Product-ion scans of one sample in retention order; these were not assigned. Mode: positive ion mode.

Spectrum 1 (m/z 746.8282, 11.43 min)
200.9525(7)
226.9530(17)
232.9774(8)
250.8916(8)
308.9575(7)
311.2951(9)
356.9227(7)
404.9001(8)
476.9620(10)
494.5690(9)
515.8013(7)
521.2440(9)
651.7177(7)
653.0648(7)
683.4250(12)
694.3480(7)
709.3786(100)
710.3850(29)
711.3817(11)
743.4233(13)
744.0306(8)
744.8174(15)

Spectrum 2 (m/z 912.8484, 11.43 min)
207.1382(7)
226.9518(15)
265.9642(8)
268.9568(8)
282.9834(8)
311.1828(7)
321.8756(7)
327.7759(12)
362.9249(8)
456.8545(8)
469.9282(9)
474.9604(7)
494.5657(100)
495.5684(52)
503.2498(7)
534.7480(8)
537.8957(8)
573.3332(8)
605.9016(11)
714.9100(7)
909.6422(7)
910.5654(7)

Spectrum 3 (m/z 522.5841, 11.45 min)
177.1149(39)
184.8928(100)
216.9244(43)
226.9560(41)
228.0347(48)
245.0629(49)
252.8788(46)
270.3146(88)
330.8465(41)
345.0928(40)
388.8475(65)
414.2694(42)
424.1712(42)
434.9948(39)
441.1598(46)
455.2531(44)
455.3083(55)
464.5187(39)
490.3118(42)
511.4723(44)
519.2704(41)
520.5819(67)

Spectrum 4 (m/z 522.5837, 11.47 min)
158.9643(61)
166.1011(79)
252.8724(60)
270.2738(100)
271.3317(58)
271.9418(57)
277.1056(56)
320.8649(79)
321.8574(62)
433.3648(70)
455.3208(86)
456.8467(60)
460.9138(65)
482.0485(75)
485.3006(65)
485.7786(68)
513.1478(56)
518.3137(66)
519.2571(60)
519.3427(57)
519.8430(92)
520.8087(57)

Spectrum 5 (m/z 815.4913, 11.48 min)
129.9873(48)
226.9517(100)
243.9394(90)
268.9634(51)
270.9756(46)
298.2946(49)
322.8694(52)
323.2880(40)
351.0072(43)
376.9933(43)
416.8373(63)
441.2933(40)
507.5771(57)
517.9332(53)
608.8671(44)
611.0474(44)
642.3583(52)
649.4445(46)
663.4926(51)
677.7790(43)
812.5581(95)
813.4207(46)

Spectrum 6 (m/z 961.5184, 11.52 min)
173.0567(11)
200.9552(11)
226.9553(26)
265.9667(11)
312.2934(12)
336.9300(11)
362.9200(15)
539.2418(100)
540.2455(95)
541.2484(12)
560.2210(18)
561.2117(12)
615.2492(43)
616.2570(14)
804.9112(11)
892.8868(11)
893.5566(37)
894.5714(20)
895.5697(17)
915.5366(11)
916.5549(12)
917.5596(15)

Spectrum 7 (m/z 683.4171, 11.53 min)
158.9600(47)
197.9786(55)
223.0876(57)
226.9540(100)
227.9742(51)
234.0877(46)
240.0969(49)
261.1386(59)
265.9590(44)
297.2469(46)
430.9080(57)
439.2801(45)
478.7504(47)
535.4482(45)
582.3131(52)
604.3550(54)
613.3336(88)
616.3618(52)
651.3880(53)
656.3906(57)
679.2715(46)
681.4196(65)

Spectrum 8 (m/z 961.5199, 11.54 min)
226.9524(13)
285.1408(9)
362.9402(11)
390.9744(9)
430.9202(10)
480.5092(13)
539.2428(100)
539.6516(10)
540.2410(37)
541.2449(13)
560.2225(10)
561.2121(13)
615.2548(30)
616.2628(14)
617.2642(14)
634.8800(10)
893.5557(68)
894.5519(41)
895.5637(21)
915.5303(11)
916.5286(25)
917.5582(13)

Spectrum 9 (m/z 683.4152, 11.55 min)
148.0669(84)
177.0329(56)
177.1044(55)
197.9677(59)
200.9527(53)
226.9554(100)
294.9414(79)
342.0163(51)
345.1224(53)
346.7882(52)
359.0245(53)
379.9055(53)
425.9315(61)
455.3168(49)
468.8697(49)
510.2263(73)
515.9084(69)
516.2906(59)
612.3970(60)
613.3378(97)
665.5707(52)
679.3893(57)

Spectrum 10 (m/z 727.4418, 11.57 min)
158.9722(48)
197.9762(39)
226.9541(81)
245.0942(42)
250.8827(50)
252.8884(41)
295.1102(40)
302.2332(49)
376.2372(41)
388.8607(58)
458.3286(59)
473.9255(42)
524.8274(62)
552.9376(41)
562.9695(52)
591.8765(43)
639.2958(42)
683.4755(41)
697.5012(46)
704.9796(41)
712.6307(48)
725.4550(100)

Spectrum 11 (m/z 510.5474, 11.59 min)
228.9608(21)
243.1253(23)
251.2574(21)
258.2808(23)
262.1009(27)
265.9594(29)
282.3134(24)
294.3203(23)
302.8521(27)
318.7945(26)
355.9308(22)
375.9275(23)
424.1294(23)
432.2753(24)
441.3512(21)
469.3220(36)
507.3211(100)
507.8068(53)
508.3373(33)
508.5497(38)
508.5649(30)
508.8282(24)

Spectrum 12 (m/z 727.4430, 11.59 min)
122.0997(69)
143.0342(48)
158.9615(56)
184.8897(100)
203.1390(49)
226.9477(67)
247.1042(46)
252.8720(46)
265.1416(48)
265.9708(62)
294.9454(60)
351.9993(44)
352.8966(64)
422.2707(69)
516.9546(47)
529.3450(63)
549.3247(51)
645.3217(44)
663.4250(52)
685.4293(61)
694.4543(56)
723.5673(46)

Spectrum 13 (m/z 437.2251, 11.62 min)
158.9709(32)
184.8897(100)
217.1019(39)
226.9512(23)
233.1102(34)
270.3229(28)
314.3387(29)
320.8540(35)
324.3678(39)
351.1433(33)
371.1666(36)
388.8499(36)
420.4551(34)
434.2827(33)
435.2156(26)
435.2456(38)

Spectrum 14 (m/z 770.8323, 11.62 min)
156.9823(13)
158.9609(23)
226.9519(100)
253.0672(13)
291.8965(18)
292.9243(22)
294.9329(17)
362.9243(52)
389.2661(14)
425.2268(15)
428.9985(13)
430.9100(24)
446.9740(16)
497.3318(14)
498.9024(47)
505.9391(14)
566.8897(53)
634.8693(66)
636.9009(15)
646.0068(14)
702.8542(36)
770.8412(61)

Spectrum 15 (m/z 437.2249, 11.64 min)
129.9833(49)
149.0242(66)
184.8890(59)
212.9811(64)
214.2144(49)
230.0393(59)
252.8810(58)
261.1664(63)
288.1447(49)
300.9870(70)
301.0526(49)
302.1799(60)
320.8582(63)
333.3979(52)
367.0614(71)
371.1487(51)
433.3833(52)
434.2846(52)
435.2165(100)
435.2466(38)
435.2901(77)
435.3352(62)

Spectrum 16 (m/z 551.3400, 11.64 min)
130.1717(40)
155.0731(44)
171.0641(51)
172.1042(46)
189.0909(48)
213.0131(49)
228.9569(43)
254.2840(47)
282.3091(47)
298.3435(42)
346.9492(47)
367.0881(50)
465.2498(47)
481.2633(100)
482.2661(46)
483.2737(42)
493.5465(63)
503.2301(44)
541.3752(46)
548.6012(42)
548.8516(49)
549.3445(60)

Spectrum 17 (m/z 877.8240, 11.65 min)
226.9515(13)
401.9386(5)
461.2283(6)
462.2358(10)
469.9234(5)
533.2497(19)
534.2571(27)
535.2579(28)
536.2514(10)
592.2683(13)
593.2709(50)
594.2757(100)
594.3681(6)
595.2799(92)
595.3428(6)
596.2820(25)
597.2816(10)
605.8929(7)
872.5734(11)
873.5750(81)
874.5789(60)
875.5797(19)

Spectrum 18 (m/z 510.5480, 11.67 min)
142.0619(17)
254.2826(31)
265.9581(23)
266.2860(18)
282.3144(17)
284.2931(22)
286.3134(43)
353.4110(17)
410.9847(18)
420.8147(19)
434.1712(18)
441.2950(18)
464.4006(18)
492.5508(45)
493.2133(20)
494.5579(26)
507.2962(35)
507.3269(100)
507.8090(23)
508.3264(87)
508.5429(74)
508.8131(36)

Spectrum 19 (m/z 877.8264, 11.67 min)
226.9528(16)
265.9612(7)
266.9663(5)
362.9281(7)
456.3258(5)
461.2296(6)
462.2283(6)
533.2592(8)
534.2550(31)
535.2559(30)
536.2708(14)
592.2687(6)
593.2686(49)
594.2745(94)
595.2779(100)
596.2788(20)
605.9041(5)
741.8718(6)
871.5771(5)
873.5742(81)
874.5813(63)
875.5793(19)

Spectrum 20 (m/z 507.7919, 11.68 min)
142.0619(37)
143.0338(33)
197.9695(33)
223.1076(51)
226.9471(42)
254.2874(40)
258.2787(41)
284.1186(30)
301.0322(32)
301.1738(32)
437.2348(100)
441.2537(45)
456.4278(37)
464.3405(35)
470.3203(35)
473.0784(37)
474.5730(40)
475.4753(36)
493.5318(30)
505.2717(43)
505.3318(41)
505.5259(75)

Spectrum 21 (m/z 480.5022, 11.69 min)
137.0985(21)
142.1283(24)
164.0828(27)
199.0911(24)
228.2321(66)
246.1190(29)
256.2633(100)
257.2687(20)
270.2787(21)
312.3243(22)
327.9155(22)
354.8829(23)
364.8915(20)
433.3380(21)
440.3177(22)
441.3055(20)
477.2295(20)
478.1478(21)
478.2349(21)
478.3132(23)
478.5219(22)
478.7921(22)

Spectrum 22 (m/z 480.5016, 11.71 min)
121.0662(45)
127.1518(38)
165.1226(36)
177.1147(34)
197.9786(37)
228.2293(100)
229.2333(34)
242.2976(36)
256.2629(81)
265.9622(44)
268.9044(36)
270.2802(37)
371.1696(34)
400.9654(35)
441.2987(65)
442.3008(43)
443.3019(36)
473.9246(33)
477.2840(52)
477.5057(33)
478.1539(36)
478.2278(32)

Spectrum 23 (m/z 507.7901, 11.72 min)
108.0789(45)
124.1203(40)
129.9861(44)
226.9537(73)
256.2666(46)
258.2825(79)
279.9285(46)
282.3213(71)
343.2131(41)
354.1385(42)
371.1581(42)
437.2432(100)
438.2212(50)
438.2587(55)
441.2937(73)
457.2419(45)
459.2241(40)
465.3463(50)
492.5510(60)
504.3106(51)
505.2778(50)
505.3820(58)

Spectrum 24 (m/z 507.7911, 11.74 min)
179.0673(33)
224.2341(43)
226.9495(48)
256.2705(96)
274.2742(41)
283.3109(33)
284.2949(50)
286.3051(37)
304.9695(34)
372.2296(34)
372.2641(42)
375.1188(34)
437.2434(52)
438.2458(43)
459.2021(33)
466.7525(51)
469.2453(40)
492.5547(47)
504.1940(37)
504.5196(100)
504.8188(33)
505.8309(38)

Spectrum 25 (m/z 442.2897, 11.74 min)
114.1371(91)
135.0055(81)
157.0832(90)
158.9671(84)
184.1064(69)
189.0785(64)
207.0816(83)
218.9195(60)
275.0988(60)
286.3017(76)
309.9808(72)
315.1072(60)
315.1587(81)
399.2428(91)
401.2535(84)
439.2214(48)
439.2646(71)
439.3377(67)
439.5046(100)
440.3372(64)
440.5076(90)

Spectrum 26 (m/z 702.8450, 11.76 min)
158.9633(34)
226.9515(98)
227.9525(7)
265.9700(6)
270.2970(8)
285.0636(7)
292.8785(6)
294.9409(9)
362.9293(27)
401.9591(6)
430.9138(100)
431.9185(9)
432.9282(6)
465.2184(8)
498.9034(23)
531.2804(6)
544.5599(6)
566.8922(12)
567.8869(10)
639.4016(7)
699.4341(9)
700.5178(6)

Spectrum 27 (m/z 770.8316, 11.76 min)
158.9640(12)
226.9514(100)
226.9893(12)
265.9621(11)
294.9364(12)
362.9259(39)
363.9323(8)
406.9542(8)
430.9138(27)
432.9138(8)
469.9353(11)
486.9246(8)
498.9022(33)
499.9268(8)
566.8960(25)
568.8734(10)
634.8781(27)
691.4489(8)
702.8698(16)
729.5074(8)
767.2012(8)
767.6423(19)

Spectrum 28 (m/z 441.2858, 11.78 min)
184.8952(19)
217.1145(18)
232.1337(17)
269.9497(20)
319.0966(19)
343.2129(19)
367.2039(19)
371.1526(24)
371.1809(22)
371.2408(24)
383.1078(18)
384.2071(18)
398.2361(24)
422.3893(17)
422.4547(18)
437.2372(60)
438.2465(79)
438.5064(100)
439.2331(25)
439.2711(21)
439.3319(40)
439.5127(34)

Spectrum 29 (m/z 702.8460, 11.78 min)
158.9637(35)
165.0075(8)
216.9269(8)
225.9473(10)
226.9521(100)
342.3470(9)
352.7950(9)
362.9283(14)
363.9268(9)
427.1514(7)
430.9123(90)
432.9252(7)
498.9039(20)
566.8872(32)
568.8625(9)
570.8627(8)
631.2634(8)
636.4343(8)
639.8631(8)
699.4257(8)
699.5720(11)
700.1249(9)

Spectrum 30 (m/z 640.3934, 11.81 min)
122.0975(53)
156.0765(76)
158.9590(53)
161.0181(69)
199.1030(62)
245.1060(68)
265.9603(97)
266.9594(56)
301.1781(54)
301.2195(65)
311.2951(100)
333.9699(78)
371.3227(64)
375.1946(55)
508.9403(53)
569.3220(71)
570.3124(95)
572.3233(53)
598.0741(58)
637.3816(76)
638.3665(67)
638.5519(62)

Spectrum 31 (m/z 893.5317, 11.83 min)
158.9666(8)
216.9210(4)
226.9508(21)
265.9618(7)
301.2334(5)
362.9218(6)
407.1299(5)
494.5796(5)
538.2352(6)
538.9305(5)
539.2427(100)
540.2432(54)
541.2443(11)
542.2394(5)
583.2315(12)
584.3219(5)
614.2139(5)
615.2567(16)
616.2712(10)
692.8470(6)
842.6657(5)
891.6972(5)

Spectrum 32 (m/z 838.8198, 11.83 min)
135.0074(8)
158.9665(14)
200.9579(6)
226.9512(100)
227.9603(12)
265.9611(10)
291.8909(9)
298.0227(5)
362.9277(14)
363.2825(6)
363.9403(7)
430.9114(15)
498.9003(10)
566.8904(39)
629.8691(6)
634.8712(17)
635.9022(6)
672.0442(7)
702.8595(16)
770.8543(25)
771.4927(17)
772.4618(6)

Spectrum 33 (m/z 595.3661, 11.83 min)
159.0042(39)
173.0828(35)
184.8843(33)
226.9522(100)
252.8737(49)
281.9298(34)
319.1357(34)
331.1826(42)
341.1182(31)
362.9201(33)
425.1752(31)
430.9339(38)
492.5638(33)
496.0033(32)
509.2756(42)
513.2733(32)
525.2828(84)
526.2861(69)
547.2975(32)
588.9205(38)
591.3911(38)
592.3691(38)

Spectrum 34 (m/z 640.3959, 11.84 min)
135.0028(56)
135.1046(51)
158.9603(100)
160.1078(48)
215.0900(48)
265.9524(51)
283.2655(97)
287.1467(61)
302.1702(57)
336.9407(72)
368.9489(56)
393.2594(72)
444.1947(50)
473.2054(48)
507.1281(49)
509.2323(51)
514.3560(50)
569.3197(80)
570.3151(51)
617.4093(53)
621.5901(49)
638.0872(55)

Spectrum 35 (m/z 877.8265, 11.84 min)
197.9721(10)
226.9503(25)
265.9618(22)
362.9185(16)
430.9094(13)
493.2723(8)
521.2548(8)
534.2545(23)
535.2599(25)
536.2620(9)
566.2880(12)
593.2700(37)
594.2791(100)
595.2795(46)
596.2784(34)
597.2700(12)
605.9017(10)
702.8618(11)
741.8717(13)
873.5792(65)
874.5795(36)
875.5809(9)

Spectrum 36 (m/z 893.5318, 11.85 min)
129.9974(4)
226.9522(22)
265.9603(7)
268.9663(4)
311.9489(5)
430.9160(6)
432.9211(5)
456.3357(4)
494.5591(7)
495.5752(6)
510.2388(5)
538.2297(6)
539.2419(100)
540.2443(37)
615.2531(14)
616.2570(10)
741.8726(5)
758.8521(7)
765.9761(5)
890.5609(6)
890.6030(6)
891.7567(5)

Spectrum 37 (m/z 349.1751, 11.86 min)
148.0037(78)
218.1789(64)
223.8461(83)
347.1367(65)
347.1649(100)

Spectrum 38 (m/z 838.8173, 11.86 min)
129.9918(6)
158.9636(22)
163.0372(7)
173.0775(7)
226.9510(100)
256.9635(7)
265.9638(10)
270.9839(7)
294.9462(8)
362.9255(17)
408.9711(6)
430.9110(24)
431.9224(8)
449.2508(7)
498.9060(21)
566.8834(33)
628.8655(7)
634.8802(8)
702.8655(28)
704.8585(7)
771.4842(12)
772.4879(7)

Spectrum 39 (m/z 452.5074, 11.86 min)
120.9808(95)
252.8752(91)
281.1351(100)
287.0792(93)
317.9032(100)
423.9368(80)
447.7166(86)
449.4358(93)
450.3060(80)
450.4749(100)

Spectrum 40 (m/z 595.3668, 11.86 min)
184.1139(32)
215.0783(25)
226.9494(100)
356.0847(28)
362.9222(62)
366.4111(29)
388.8594(34)
423.1627(29)
471.8384(29)
485.2823(29)
493.5508(25)
498.9063(28)
508.3210(28)
513.2237(25)
525.2865(37)
538.5766(30)
555.4429(27)
587.4146(33)
592.6840(26)
593.1831(26)
593.3188(26)
593.3677(32)

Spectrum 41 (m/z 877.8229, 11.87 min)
197.9742(16)
217.1042(26)
226.9492(42)
265.9644(17)
362.9260(15)
400.0770(11)
401.9309(12)
430.9090(10)
495.4140(12)
533.2591(12)
534.2544(20)
535.2608(43)
536.2574(12)
593.2715(36)
594.2740(88)
595.2769(82)
596.2838(23)
605.8984(11)
741.8815(19)
872.5823(16)
873.5771(100)
874.5804(62)

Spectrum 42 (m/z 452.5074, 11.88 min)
229.2687(92)
231.0773(94)
317.8331(100)
325.8844(82)
335.1503(96)
369.1793(88)
373.2053(73)
379.1303(80)
387.1434(84)
402.0710(92)
419.2427(71)
449.1803(71)
449.2815(76)
449.4039(71)
449.5347(78)
450.3030(76)
450.7733(76)

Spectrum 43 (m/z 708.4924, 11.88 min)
209.0450(10)
226.9486(18)
265.1423(10)
265.9642(11)
314.2420(12)
371.1625(10)
439.2020(24)
495.2664(100)
496.2713(37)
496.3149(10)
497.2921(17)
510.5594(16)
551.3325(51)
552.3282(16)
568.8973(11)
607.3937(33)
608.3924(23)
663.4599(96)
664.4583(21)
665.4633(17)
704.8055(11)
706.4747(15)

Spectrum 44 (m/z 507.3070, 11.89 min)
193.0508(31)
254.1434(27)
256.2736(30)
264.2648(33)
282.3160(49)
284.2996(26)
292.2522(33)
369.0454(27)
372.2179(30)
437.2345(67)
438.2430(51)
440.2596(37)
441.2937(100)
443.3155(34)
460.2182(33)
469.3293(29)
485.9503(35)
504.5127(43)
504.8240(27)
505.2422(37)
505.3474(28)
505.5449(69)

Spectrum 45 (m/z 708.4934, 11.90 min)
226.9510(7)
265.9634(5)
439.2021(31)
440.2065(7)
495.2664(100)
496.2693(37)
497.2738(9)
551.3267(41)
552.3289(16)
553.3376(7)
607.3905(19)
608.3914(7)
663.4517(46)
664.4526(25)
665.4568(5)

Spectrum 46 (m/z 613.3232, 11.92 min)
158.9654(45)
184.0708(40)
202.9690(45)
226.9489(84)
265.9591(43)
270.9874(41)
282.2810(41)
282.3145(44)
283.2596(83)
311.9400(42)
322.3509(41)
355.0707(45)
362.9225(44)
411.1073(40)
419.2134(44)
430.9162(48)
554.5291(42)
576.8751(41)
611.2733(43)
611.3214(100)
611.4031(73)
611.4370(84)

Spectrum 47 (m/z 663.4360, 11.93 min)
184.9333(9)
227.0104(37)
266.0320(12)
304.0237(9)
307.1896(18)
363.0189(44)
383.2375(36)
384.2368(11)
431.0120(20)
439.3118(51)
440.3118(35)
456.9516(12)
495.3862(100)
496.3929(26)
497.3941(10)
499.0327(9)
551.4634(40)
552.4747(12)
607.5393(69)
608.5415(31)
609.5414(11)
660.6392(14)

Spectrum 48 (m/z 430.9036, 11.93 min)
131.1035(7)
135.1384(8)
148.0334(8)
149.0606(10)
159.0019(22)
221.0876(8)
227.0099(100)
228.0063(9)
229.0140(8)
309.3568(7)
311.3806(6)
343.2545(8)
363.0047(10)
390.3476(7)
392.1193(7)
397.3392(10)
415.3603(12)
428.3352(8)
428.5017(7)
429.2733(8)
429.3466(6)
429.3835(12)

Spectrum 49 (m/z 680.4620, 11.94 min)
363.0121(5)
439.3114(23)
440.3123(5)
495.3882(96)
496.3925(31)
497.3940(5)
520.7138(5)
528.7358(4)
551.4674(23)
552.4666(12)
553.4786(6)
607.5414(10)
663.6175(100)
664.6229(49)
665.6255(10)
677.6094(6)

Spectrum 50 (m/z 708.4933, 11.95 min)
383.3368(5)
439.4236(25)
440.4283(5)
495.5149(100)
496.5186(28)
497.5232(7)
551.6046(50)
552.6066(19)
553.6111(5)
607.6939(15)
608.6988(8)
663.7867(62)
664.7896(29)
665.7917(6)

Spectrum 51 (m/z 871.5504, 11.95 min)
159.0417(9)
213.2454(5)
227.0627(8)
431.1250(6)
459.4480(4)
533.5205(23)
534.5261(17)
592.5660(44)
593.5731(100)
594.5767(42)
595.5873(12)
869.9922(4)

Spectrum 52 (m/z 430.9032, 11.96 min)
149.0950(4)
159.0434(11)
182.9819(5)
207.1080(4)
227.0661(100)
228.0680(5)
229.0672(5)
331.3097(5)
361.3359(6)
363.1553(4)
397.9403(4)
415.4609(7)
427.9926(4)

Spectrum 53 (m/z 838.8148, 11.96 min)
159.0451(17)
173.1654(100)
174.1697(14)
174.2142(6)
175.2094(11)
179.2103(5)
227.0665(50)
228.0786(6)
335.2054(5)
363.1086(20)
431.1252(17)
432.1276(5)
499.1547(10)
508.0473(6)
567.1712(26)
593.1962(5)
635.1943(11)
685.7682(6)
703.2129(15)
705.2108(8)
771.2332(6)
794.2317(8)

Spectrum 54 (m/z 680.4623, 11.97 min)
383.3326(8)
439.4207(30)
440.4288(9)
495.5161(75)
496.5203(22)
551.6040(40)
552.6017(18)
553.6075(4)
607.6949(13)
608.6954(5)
663.7864(100)
664.7877(46)
665.7930(12)

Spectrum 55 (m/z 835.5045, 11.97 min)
159.0451(6)
173.1657(100)
174.1713(9)
227.0669(43)
363.1105(12)
431.1352(5)
499.1508(5)
567.1700(15)
635.1899(5)
685.7784(5)
703.2310(12)
771.2372(4)

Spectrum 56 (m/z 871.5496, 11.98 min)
227.0096(12)
363.0240(4)
431.0205(4)
499.0215(5)
533.3886(33)
534.3940(11)
535.4052(4)
567.0339(5)
592.4197(35)
593.4256(100)
593.5109(5)
594.4261(46)
595.4275(14)

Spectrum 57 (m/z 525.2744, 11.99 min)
148.9680(8)
214.7509(7)
227.0077(13)
253.1296(8)
289.2678(11)
293.1365(7)
301.2308(9)
320.9478(8)
332.9283(8)
333.2661(9)
363.0034(7)
449.2641(7)
455.8102(7)
509.3891(7)
513.7470(7)
518.4769(7)
518.8304(11)
522.4411(8)
522.7267(100)
523.4102(7)
523.4789(7)
523.7325(33)

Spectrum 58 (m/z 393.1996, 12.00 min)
144.1363(28)
158.9656(26)
175.8513(31)
195.1219(26)
226.9526(100)
228.1971(27)
257.0738(24)
352.3885(26)
388.9035(26)
391.1921(49)
391.2542(26)

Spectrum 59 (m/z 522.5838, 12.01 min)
186.8900(33)
188.9908(35)
216.9186(36)
222.1438(34)
224.1356(41)
229.0728(40)
252.8722(34)
268.3015(31)
282.3158(37)
288.1499(31)
317.9040(31)
320.8645(35)
325.1302(36)
388.8431(64)
396.1666(38)
437.2376(32)
455.3128(33)
485.2967(51)
485.8011(38)
519.3475(37)
519.8151(84)
520.5786(100)

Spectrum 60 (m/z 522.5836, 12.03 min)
113.1313(41)
184.8908(39)
212.2336(34)
226.9509(61)
291.2287(43)
298.3428(34)
320.8639(53)
370.1048(41)
402.9889(42)
455.3125(50)
479.2561(52)
481.3934(50)
485.7962(44)
503.3310(51)
505.4228(43)
518.3319(35)
519.2929(35)
519.3376(36)
519.5535(42)
519.9598(39)
520.3137(79)
520.5678(100)

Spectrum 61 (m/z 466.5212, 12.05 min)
123.1207(32)
128.9564(26)
129.9936(30)
158.9689(35)
199.0929(27)
217.1157(38)
226.9552(100)
228.2309(27)
232.9787(29)
246.1055(32)
265.9633(58)
330.2072(27)
332.1013(31)
374.2028(29)
398.1787(27)
399.2159(25)
427.2813(27)
463.2325(30)
463.2966(92)
463.7787(86)
464.2481(28)
464.2870(27)

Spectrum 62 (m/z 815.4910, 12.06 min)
124.1409(33)
135.1053(37)
148.1140(29)
150.1286(100)
151.1296(55)
158.9713(38)
226.9497(80)
255.1477(34)
265.9701(38)
294.9368(39)
299.0147(29)
313.1819(28)
363.9335(32)
369.2262(36)
378.8989(29)
455.3249(31)
469.9373(27)
651.9094(32)
685.4407(61)
811.5576(39)
812.5146(34)
813.7868(29)

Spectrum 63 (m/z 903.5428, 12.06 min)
158.9639(24)
226.9527(100)
294.9369(15)
334.9837(11)
362.9268(34)
430.9186(34)
539.2440(17)
563.2603(13)
564.2739(14)
575.2745(11)
591.2581(22)
592.2546(12)
608.2637(11)
623.2824(34)
624.2913(12)
634.8865(19)
661.3030(17)
702.8774(33)
770.8512(22)
838.8367(10)
899.1702(11)
901.5883(23)

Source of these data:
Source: Cyanobacteria
Acquired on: maXis
Preparation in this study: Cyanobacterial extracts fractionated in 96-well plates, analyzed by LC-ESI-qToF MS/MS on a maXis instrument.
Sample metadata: method: LC-ESI-qToF MS/MS, maXis
Project: Cyanobacteria
